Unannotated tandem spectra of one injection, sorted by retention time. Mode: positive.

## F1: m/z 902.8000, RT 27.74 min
major (over 30%) at m/z 601.4678, 602.4620, 603.4360, 604.4688, 605.4700, 885.7900.
moderate (5 to 30%) at m/z 578.4386, 600.4767, 628.4587, 629.4983, 867.6954, 884.8274.
minor (up to 5%) at m/z 577.4488, 579.5137, 599.4459, 606.4771, 607.4803, 866.8027.

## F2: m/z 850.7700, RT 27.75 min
major (over 30%) at m/z 551.4811, 552.4619, 553.4659, 576.4842, 577.4636.
moderate (5 to 30%) at m/z 549.4743, 550.4760, 575.5144, 578.4814, 579.4783, 605.5189, 833.6912.
minor (up to 5%) at m/z 313.2330, 604.4992, 815.6862.

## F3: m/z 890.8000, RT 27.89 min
major (over 30%) at m/z 589.4483, 590.4440, 591.4562, 592.4598, 593.4443, 602.4618, 603.4478, 873.6946.
moderate (5 to 30%) at m/z 575.3787, 576.4257, 577.4235, 588.4026, 601.4352, 604.4424, 605.4236, 616.4607, 617.4563, 855.6674, 872.9241.
minor (up to 5%) at m/z 578.5082, 579.4769, 607.5267, 615.4612, 619.4987, 854.6903.

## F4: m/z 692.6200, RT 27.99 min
major (over 30%) at m/z 369.2722, 370.3210, 371.3828, 675.6407.
moderate (5 to 30%) at m/z 674.4808.
minor (up to 5%) at m/z 234.2147, 242.2950, 656.5508.

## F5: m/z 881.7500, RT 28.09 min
major (over 30%) at m/z 599.4373, 625.4601.
moderate (5 to 30%) at m/z 577.4692, 579.4892, 580.4949, 581.4955, 603.4785.
minor (up to 5%) at m/z 578.4874, 597.4520, 600.4517, 601.5026, 605.4717, 606.4977, 607.4851, 626.4230.

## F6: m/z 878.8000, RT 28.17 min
major (over 30%) at m/z 577.4849, 578.5104, 579.4958, 604.5092, 605.4981.
moderate (5 to 30%) at m/z 576.5150, 580.4824, 581.4840, 603.5016, 861.7055.
minor (up to 5%) at m/z 575.4924, 860.7550.

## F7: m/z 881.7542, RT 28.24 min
major (over 30%) at m/z 599.5035, 625.5299, 881.7446.
moderate (5 to 30%) at m/z 577.5247, 597.5166, 600.4949, 601.5288, 603.5544, 626.5170.
minor (up to 5%) at m/z 575.5002, 579.5590, 580.5585, 598.5389, 624.7693, 627.4940.

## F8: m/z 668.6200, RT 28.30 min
major (over 30%) at m/z 369.2856, 370.2839, 371.2665.
moderate (5 to 30%) at m/z 651.5720.
minor (up to 5%) at m/z 221.1313, 257.1641.

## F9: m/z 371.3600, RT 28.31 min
major (over 30%) at m/z 135.0400, 136.0337, 147.0639, 148.0509, 161.1139, 162.1023, 190.1273, 204.1534, 216.1607, 230.1968, 234.2087, 243.2143, 244.2203, 245.2110, 258.2235, 259.2254, 260.2246, 261.2597, 274.2498, 288.3145, 289.2702.
moderate (5 to 30%) at m/z 149.0670, 163.0857, 175.1974, 176.1327, 189.1741, 203.1558, 248.2746.

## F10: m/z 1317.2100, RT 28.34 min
major (over 30%) at m/z 1299.0116, 1299.9673.
moderate (5 to 30%) at m/z 984.6898, 999.3370, 1004.9907, 1112.4226, 1118.3531, 1128.0547, 1159.7054, 1227.0197, 1229.0386, 1257.5057, 1258.5757, 1263.9553, 1301.0669.
minor (up to 5%) at m/z 1186.6017, 1213.2853, 1228.0115, 1243.1903, 1259.4756, 1263.0217, 1268.1709, 1271.2289, 1273.5938, 1274.7015, 1280.9568.

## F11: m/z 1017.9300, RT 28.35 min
major (over 30%) at m/z 369.2771, 649.5107.
moderate (5 to 30%) at m/z 493.4276, 565.4208, 647.5256.
minor (up to 5%) at m/z 243.0938, 661.5975, 729.5745, 737.7249, 741.7319.

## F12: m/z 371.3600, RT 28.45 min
major (over 30%) at m/z 135.0238, 136.0510, 147.0073, 148.0569, 150.1210, 161.1004, 162.0709, 163.0974, 176.1640, 190.1186, 203.1581, 204.1609, 216.1363, 218.1418, 230.1935, 234.1971, 235.1908, 243.1756, 244.2065, 245.1875, 258.2023, 259.2393, 260.2397, 261.2198, 274.2281, 275.2399, 288.2635, 289.2380.

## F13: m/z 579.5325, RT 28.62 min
major (over 30%) at m/z 239.1935, 265.2558, 266.2896, 267.2650, 579.5399.
moderate (5 to 30%) at m/z 123.0671, 125.0306, 135.0638, 137.0586, 151.1144, 165.1590, 221.1953, 240.1930, 247.1641, 248.2787, 249.2889, 313.2830, 314.3416, 321.2948, 322.3437, 504.5381.
minor (up to 5%) at m/z 139.0672, 149.0647, 153.0910, 179.1966, 341.3068, 505.4718, 561.4711.

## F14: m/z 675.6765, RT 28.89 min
major (over 30%) at m/z 305.2246, 306.2293, 307.1931, 369.3243.
moderate (5 to 30%) at m/z 370.3837, 657.6047, 658.4070.
minor (up to 5%) at m/z 243.3038, 371.3517, 391.2895, 615.4730.

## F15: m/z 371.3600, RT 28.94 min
major (over 30%) at m/z 136.0594, 147.0752, 149.0757, 161.1178, 162.0968, 176.1400, 190.1885, 204.1788, 216.2007, 220.2507, 230.2040, 234.2245, 243.2014, 244.2372, 245.2288, 258.2685, 259.2639, 260.2888, 261.2694, 274.3075, 288.2903, 289.3310.
moderate (5 to 30%) at m/z 135.0573, 148.0814, 163.1021, 175.1560, 203.1700, 217.1880.

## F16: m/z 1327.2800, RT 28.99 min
major (over 30%) at m/z 481.4458, 705.5266, 916.9275, 1132.1277, 1268.8677, 1269.7529, 1286.1735, 1292.4125, 1309.2068, 1310.4836, 1315.0352.
moderate (5 to 30%) at m/z 938.5430, 1057.6439, 1152.8556, 1154.8481, 1284.9156.

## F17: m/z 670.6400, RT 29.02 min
major (over 30%) at m/z 303.1959, 370.2631, 371.2505.
moderate (5 to 30%) at m/z 301.0834, 369.3115, 397.1325, 555.5017, 583.1097, 610.4423, 611.3760, 624.5476, 625.3596, 652.4467, 653.4340.
minor (up to 5%) at m/z 161.1265, 296.7036, 311.1048, 339.2885, 340.1279, 385.0903, 422.2341, 425.8072, 459.3240, 498.7690, 523.7005, 600.3587, 628.4551, 634.2139.

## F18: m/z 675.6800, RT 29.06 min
major (over 30%) at m/z 305.2276, 306.2401, 307.2303.
moderate (5 to 30%) at m/z 370.3849, 657.6790.
minor (up to 5%) at m/z 369.3707, 371.3479.

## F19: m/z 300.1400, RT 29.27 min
major (over 30%) at m/z 223.1767, 226.9961, 239.9908, 283.2485.
moderate (5 to 30%) at m/z 74.0466, 114.0344, 137.1317, 142.0110, 151.0081, 158.9803, 168.0796, 199.0925, 210.2689, 226.2350, 235.9191, 240.9061, 266.2468, 272.2781.

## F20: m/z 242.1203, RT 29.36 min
major (over 30%) at m/z 181.9960, 224.1285.
moderate (5 to 30%) at m/z 98.0964, 112.0454, 168.1525, 183.0208, 184.1630, 196.1729, 200.0741, 206.1676, 225.0969.
minor (up to 5%) at m/z 87.0743, 137.1543, 197.1341, 200.9853, 213.9607, 222.2058.

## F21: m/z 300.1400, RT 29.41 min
major (over 30%) at m/z 240.0939, 282.2151, 283.2505.
moderate (5 to 30%) at m/z 86.0354, 97.0119, 124.0653, 135.0969, 138.0291, 195.1664, 223.1018, 225.2162, 246.1977, 257.1378, 258.2581, 258.9544, 266.1720, 272.3359.
minor (up to 5%) at m/z 108.0644, 125.0644, 171.1313, 184.9457, 234.9085.

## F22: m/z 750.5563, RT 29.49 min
major (over 30%) at m/z 665.3999, 690.5731, 692.1476, 714.4556, 731.6261, 732.4904, 733.6522.
moderate (5 to 30%) at m/z 212.0525, 385.2516, 461.7825, 555.4423, 565.1276, 614.1985, 615.2689, 620.3939, 626.5300, 634.3876, 662.5780, 663.5151, 667.6868, 673.2725, 689.7925, 693.5024, 696.8262, 704.5199, 705.6688, 715.4771, 721.1923.

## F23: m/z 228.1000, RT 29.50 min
major (over 30%) at m/z 168.0179, 170.0162, 187.0254, 192.2077, 210.1473, 211.2014.
moderate (5 to 30%) at m/z 97.1298, 112.0280, 122.0361, 123.8314, 125.0783, 128.0859, 133.0741, 133.9349, 165.9676, 169.0813, 171.1134, 182.0807, 186.0567, 187.9052, 193.2350, 197.9988, 205.0808, 213.1907.
minor (up to 5%) at m/z 155.0636, 165.0153, 172.0390, 183.1609.

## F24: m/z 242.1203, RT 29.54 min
major (over 30%) at m/z 181.9200, 224.0462.
moderate (5 to 30%) at m/z 169.0426, 182.8780, 196.1741, 200.0388, 213.1748, 225.1378.
minor (up to 5%) at m/z 97.9996, 101.0641, 101.9809, 108.9651, 116.0232, 126.0770, 127.1402, 128.0859, 140.0987, 142.1185, 145.9441, 189.1189, 197.1442, 205.0111, 206.1161, 207.1595, 214.2190.

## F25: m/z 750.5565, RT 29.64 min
major (over 30%) at m/z 614.0541, 690.2356, 691.5970, 692.4936, 715.2615, 732.4756, 733.5138.
moderate (5 to 30%) at m/z 382.3484, 386.6573, 411.7003, 413.1464, 443.3622, 507.3071, 535.2927, 549.3427, 558.4760, 604.1899, 614.9437, 620.5604, 626.5687, 633.0457, 663.3737, 672.6193, 693.5990, 705.3190, 706.4244, 723.3245, 724.3423.

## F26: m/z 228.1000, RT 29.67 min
major (over 30%) at m/z 168.0913, 170.0037, 182.2111, 185.9803, 187.0607, 210.1532, 211.1728.
moderate (5 to 30%) at m/z 114.0982, 124.1541, 140.0463, 164.1150, 166.1279, 179.9127, 183.0447, 193.1281, 200.1728, 205.1396, 209.2677.
minor (up to 5%) at m/z 70.0105, 84.0998, 111.0581, 126.9933, 133.9958, 146.0950, 154.0472, 184.0021, 189.0349, 196.0306.

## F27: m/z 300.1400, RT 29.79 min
major (over 30%) at m/z 222.1831, 240.1679, 245.2317, 282.2721, 283.1786.
moderate (5 to 30%) at m/z 96.0122, 100.9840, 126.8569, 135.9461, 145.0508, 168.1848, 171.1302, 180.1323, 202.1177, 213.0535, 227.1978, 247.2648, 256.1900, 259.1862, 263.9521.
minor (up to 5%) at m/z 112.0608.

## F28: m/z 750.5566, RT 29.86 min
major (over 30%) at m/z 663.4582, 665.3645, 690.2850, 692.0086, 715.4470, 731.4044, 732.4161, 733.5072.
moderate (5 to 30%) at m/z 353.0931, 390.2607, 432.1553, 507.1574, 516.0389, 535.4211, 544.0510, 564.5748, 613.9353, 615.0614, 620.5428, 676.4554, 692.7383, 693.4132, 704.9634, 709.9254, 714.3665, 719.2513, 722.5876, 741.3879.

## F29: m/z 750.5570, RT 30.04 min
major (over 30%) at m/z 663.3433, 690.4539, 692.3963, 732.3813, 733.5602.
moderate (5 to 30%) at m/z 355.2753, 371.1971, 381.6788, 453.2012, 479.1486, 484.3457, 505.8500, 563.4907, 564.8978, 602.3834, 614.3097, 615.0121, 626.5197, 636.4662, 665.1783, 676.7269, 691.3254, 693.3499, 704.2056, 713.9885, 714.8344, 715.6196, 720.2496.

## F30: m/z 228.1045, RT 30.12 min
major (over 30%) at m/z 167.9431, 169.9788, 185.9982, 187.0757, 188.0764, 192.0866, 210.1557, 211.1471.
moderate (5 to 30%) at m/z 112.0584, 115.0498, 123.0520, 129.9347, 138.1838, 140.1283, 141.9745, 149.9778, 153.1469, 167.1985, 169.0452, 182.1870, 183.1671, 193.1561, 204.9991, 209.1541.
minor (up to 5%) at m/z 133.9751, 136.0608, 137.0665, 139.1334.

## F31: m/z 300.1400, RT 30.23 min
major (over 30%) at m/z 240.0013, 265.2284, 282.1953, 283.1960.
moderate (5 to 30%) at m/z 105.9671, 198.1060, 211.2627, 212.2476, 213.1165, 245.1643, 258.1892, 264.2417, 272.0831.
minor (up to 5%) at m/z 111.0309, 142.1786, 156.8277, 236.1647.

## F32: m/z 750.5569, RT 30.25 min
major (over 30%) at m/z 620.2875, 663.4860, 690.6931, 692.2919, 732.5068, 733.4717, 741.9930.
moderate (5 to 30%) at m/z 321.2665, 487.8248, 489.3809, 541.1636, 546.4046, 563.3605, 572.4254, 612.1807, 614.7678, 630.3976, 645.9767, 665.1276, 674.6639, 676.3160, 689.6544, 697.4428, 704.4766, 714.3553, 715.3547, 730.6324, 731.8304.

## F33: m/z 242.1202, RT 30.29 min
major (over 30%) at m/z 181.9620, 224.1777.
moderate (5 to 30%) at m/z 169.1391, 182.9240, 184.0410, 200.1066, 225.1328.
minor (up to 5%) at m/z 96.0000, 97.0385, 142.0470, 153.1687, 166.1861, 173.1417, 198.0330.

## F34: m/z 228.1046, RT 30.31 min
major (over 30%) at m/z 167.8893, 169.0830, 170.0637, 182.0665, 185.8860, 186.9450, 192.1015, 210.0777, 211.0257.
moderate (5 to 30%) at m/z 100.0889, 112.0220, 114.1117, 126.9889, 128.0838, 151.0138, 152.1551, 153.8729, 155.0767, 165.0380, 171.2005, 172.0777, 174.8958, 184.1348, 187.8864, 193.2045, 196.0632, 200.0950, 211.7777.

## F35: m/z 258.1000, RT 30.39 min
major (over 30%) at m/z 240.1629, 241.0620.
moderate (5 to 30%) at m/z 125.1514, 168.0337, 183.2346, 198.1476, 198.9973, 199.8937, 201.2569, 212.2085, 213.1175, 216.1422, 222.1574, 223.2463.
minor (up to 5%) at m/z 95.0323, 114.0881, 122.0378, 166.9684, 169.0314, 171.0949, 175.0986, 176.2280, 191.0549, 210.0851, 213.9528, 217.9513, 219.8980, 223.9969.

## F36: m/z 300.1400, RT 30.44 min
major (over 30%) at m/z 212.2575, 283.1259, 286.3561.
moderate (5 to 30%) at m/z 91.0847, 97.9601, 114.1159, 120.0904, 137.1469, 170.2029, 210.0877, 222.2406, 225.1245, 242.1375, 245.1805, 246.1102, 272.0099, 273.0912.
minor (up to 5%) at m/z 65.0886, 153.1022, 168.0725.

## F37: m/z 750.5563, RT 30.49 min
major (over 30%) at m/z 303.1172, 479.3151, 663.4429, 665.3294, 690.4875, 691.7307, 692.4632, 714.4004, 731.7654, 732.6611.
moderate (5 to 30%) at m/z 311.1516, 402.1240, 504.3068, 507.3309, 605.6412, 614.1030, 614.9301, 662.2513, 668.1573, 672.4199, 685.8908, 688.6544, 704.7999, 715.6691, 720.3237, 723.6884, 733.9439, 740.6876.

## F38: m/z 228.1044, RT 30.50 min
major (over 30%) at m/z 167.9903, 170.0363, 187.0218, 192.2479, 210.0743, 211.1274.
moderate (5 to 30%) at m/z 112.1005, 128.1410, 129.1667, 138.1295, 149.1043, 153.1556, 167.0176, 169.0359, 171.1853, 182.1850, 186.0359, 191.2128, 193.2147, 200.1894, 204.1188, 204.8097, 209.1623.
minor (up to 5%) at m/z 100.0764, 127.0839, 140.1693, 164.1107, 199.2008.

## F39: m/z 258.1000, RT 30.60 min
major (over 30%) at m/z 240.0953, 241.1522.
moderate (5 to 30%) at m/z 155.0833, 199.0723, 212.2236, 213.0844, 216.0646, 218.0079, 223.1426, 230.0930, 239.1666.
minor (up to 5%) at m/z 97.0423, 123.0924, 134.0984, 148.1429, 156.0047, 158.0907, 176.0987, 180.0389, 183.0786, 187.0222, 189.9742, 207.2048, 214.2590, 215.1635, 222.2779, 227.9435, 235.9679.

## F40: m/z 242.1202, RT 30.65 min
major (over 30%) at m/z 181.8735.
moderate (5 to 30%) at m/z 98.0823, 169.1161, 182.9087, 184.1379, 196.2336, 199.2058, 200.0230, 223.2787, 224.1684, 225.1289.
minor (up to 5%) at m/z 141.9921, 146.0255, 154.1789, 155.1261, 164.9252, 170.1405, 197.1256, 209.1578.

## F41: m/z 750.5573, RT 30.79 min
major (over 30%) at m/z 690.0718, 732.6113, 733.5486.
moderate (5 to 30%) at m/z 390.1951, 398.0041, 562.5184, 589.2261, 609.4906, 611.7640, 612.9698, 613.9310, 620.3870, 626.5493, 634.3583, 644.4100, 652.6169, 663.3384, 665.3037, 666.5418, 673.5347, 690.7369, 691.5177, 692.2980, 693.2659, 714.0818, 715.7493, 724.1606, 731.4490.

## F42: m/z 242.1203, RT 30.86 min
major (over 30%) at m/z 181.9454, 224.1433.
moderate (5 to 30%) at m/z 169.1020, 182.8608, 200.0544, 225.1450.
minor (up to 5%) at m/z 123.1059, 137.0840, 141.9590, 143.0161, 143.8200, 175.0983, 184.0953, 196.1200, 206.0518, 223.0120.

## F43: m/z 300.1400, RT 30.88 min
major (over 30%) at m/z 281.9393, 283.0387.
moderate (5 to 30%) at m/z 80.9725, 136.9108, 151.9505, 195.2015, 201.1136, 210.0771, 240.0318, 245.0185, 264.0395, 283.7910.
minor (up to 5%) at m/z 162.0720, 182.1553.

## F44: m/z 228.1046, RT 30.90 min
major (over 30%) at m/z 167.9078, 169.1098, 170.0105, 186.0006, 186.9947, 210.1946, 211.1559.
moderate (5 to 30%) at m/z 102.0158, 112.0924, 127.9797, 142.1480, 152.1651, 154.0748, 164.0090, 166.1367, 170.8441, 188.1001, 196.0473, 205.1600, 209.0552.
minor (up to 5%) at m/z 113.1333, 124.1032, 125.0918, 140.0347, 157.1299, 175.1051, 178.1000, 198.1119.

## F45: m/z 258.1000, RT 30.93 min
major (over 30%) at m/z 240.0998, 241.0904.
moderate (5 to 30%) at m/z 110.0896, 170.1054, 183.0394, 197.2411, 198.1945, 198.9776, 212.0334, 213.1256, 215.1599, 216.0361, 216.8932, 223.1090, 228.1987.
minor (up to 5%) at m/z 111.0668, 127.0874, 128.0505, 156.1089, 156.9650, 162.1783, 163.0732, 167.1495, 168.0558, 175.0334, 217.9209, 226.1859, 235.9012.

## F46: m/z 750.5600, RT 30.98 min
major (over 30%) at m/z 690.5110, 692.5611, 715.5038, 732.0943, 732.7369, 733.5096.
moderate (5 to 30%) at m/z 518.4872, 537.3182, 591.6776, 613.6774, 614.3897, 615.2414, 618.4203, 620.3691, 626.6608, 636.1605, 638.5992, 647.7220, 650.3722, 663.2385, 664.7454, 665.3790, 689.7682, 691.7479, 693.3147, 704.5640, 713.9824, 721.6653.

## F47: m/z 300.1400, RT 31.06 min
major (over 30%) at m/z 196.2447, 282.0299, 283.0716.
moderate (5 to 30%) at m/z 107.0094, 114.0200, 116.0640, 195.0850, 199.1980, 210.1003, 213.1947, 239.9635, 240.9115, 242.2608, 245.0239, 252.9365, 254.0132, 265.0327, 276.9475.

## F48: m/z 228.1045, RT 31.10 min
major (over 30%) at m/z 167.9633, 168.9776, 170.0417, 210.1325, 211.1929.
moderate (5 to 30%) at m/z 122.1590, 135.1649, 138.0047, 139.9751, 142.1865, 150.0937, 153.1401, 155.8123, 171.0746, 175.1776, 186.0443, 186.9137, 191.1256, 192.1614, 193.0787, 200.2386.
minor (up to 5%) at m/z 112.1479, 112.9897, 124.0810, 127.0973, 134.1118, 146.1721, 185.1174.

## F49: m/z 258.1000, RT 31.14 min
major (over 30%) at m/z 240.1053, 241.1349.
moderate (5 to 30%) at m/z 128.0463, 153.0851, 157.9857, 166.9718, 167.9512, 174.1017, 175.0171, 184.0133, 189.8829, 197.9983, 198.9062, 210.1339, 212.0883, 213.0693, 217.9000, 221.9953, 223.0178, 230.2005.
minor (up to 5%) at m/z 98.0543, 119.0247, 137.1677, 172.9184, 185.0378, 197.0526, 206.1759, 216.0896.

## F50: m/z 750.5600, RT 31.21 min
major (over 30%) at m/z 665.0770, 692.3179, 732.4109, 733.3107.
moderate (5 to 30%) at m/z 210.1521, 371.1927, 411.1401, 491.7213, 493.1981, 530.5509, 578.2700, 587.3525, 609.2137, 614.2825, 615.0402, 620.4507, 652.6155, 655.8783, 661.3337, 662.6940, 663.5704, 669.5151, 674.1373, 676.1874, 689.6151, 690.4624, 691.2001, 715.5558.

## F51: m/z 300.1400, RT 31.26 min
major (over 30%) at m/z 114.1539, 282.2277, 283.2606.
moderate (5 to 30%) at m/z 95.0854, 167.8887, 180.1149, 186.1493, 234.0860, 240.1801, 245.2641, 255.9402, 263.9217, 265.3261, 271.2455, 277.0620.

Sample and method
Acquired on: LTQ Velos ETD
Sample: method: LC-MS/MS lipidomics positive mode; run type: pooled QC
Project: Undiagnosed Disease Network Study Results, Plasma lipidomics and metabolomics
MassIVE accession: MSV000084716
